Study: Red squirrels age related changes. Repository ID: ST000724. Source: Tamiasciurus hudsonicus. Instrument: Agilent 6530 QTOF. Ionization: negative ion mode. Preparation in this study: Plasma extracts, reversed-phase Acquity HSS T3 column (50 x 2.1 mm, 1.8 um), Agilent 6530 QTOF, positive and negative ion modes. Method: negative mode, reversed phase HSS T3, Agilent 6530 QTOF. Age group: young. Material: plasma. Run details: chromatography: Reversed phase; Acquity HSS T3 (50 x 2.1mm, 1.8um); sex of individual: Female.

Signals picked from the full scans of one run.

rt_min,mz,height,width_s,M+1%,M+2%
22.96,448.162,1.8e3,4,-,-
22.96,930.695,1.7e3,2,58,-
22.96,619.437,1.7e3,5,-,-
22.96,805.605,1.6e3,4,-,-
22.96,656.409,1.6e3,4,-,-
22.96,114.934,1.6e3,4,-,-
22.97,438.140,1.1e4,3,31,68
22.97,393.284,9.1e3,2,25,26
22.97,593.477,8.9e3,3,37,-
22.97,926.703,8.6e3,4,72,30
22.97,323.189,8.4e3,3,22,-
22.97,468.182,7.1e3,5,34,15
22.97,191.860,6.5e3,3,-,-
22.97,193.857,6.4e3,3,-,-
22.97,398.157,5.1e3,3,33,-
22.97,573.452,3.6e3,3,-,-
22.97,969.663,3.2e3,4,59,59
22.97,416.144,3.1e3,4,-,-
22.97,407.123,2.8e3,5,36,-
22.97,994.709,2.7e3,3,65,-
22.97,684.420,2.7e3,4,-,-
22.97,433.234,2.7e3,3,-,-
22.97,905.822,2.5e3,3,-,-
22.97,686.418,2.2e3,4,-,-
22.97,195.853,2.2e3,3,-,-
22.97,131.046,2.1e3,13,-,-
22.97,677.469,2.0e3,3,-,-
22.97,601.447,1.9e3,2,-,-
22.97,824.409,1.7e3,3,55,-
22.97,899.677,1.7e3,3,-,-
22.98,444.172,8.9e3,5,-,-
22.98,665.428,6.9e3,6,47,47
22.98,659.548,5.9e3,2,52,42
22.98,508.340,4.0e3,3,-,-
22.98,446.171,3.8e3,3,-,-
22.98,752.408,3.2e3,4,57,74
22.98,680.429,3.1e3,5,59,61
22.98,502.174,2.5e3,4,-,-
22.98,694.434,2.2e3,4,-,-
22.98,669.578,2.2e3,2,-,-
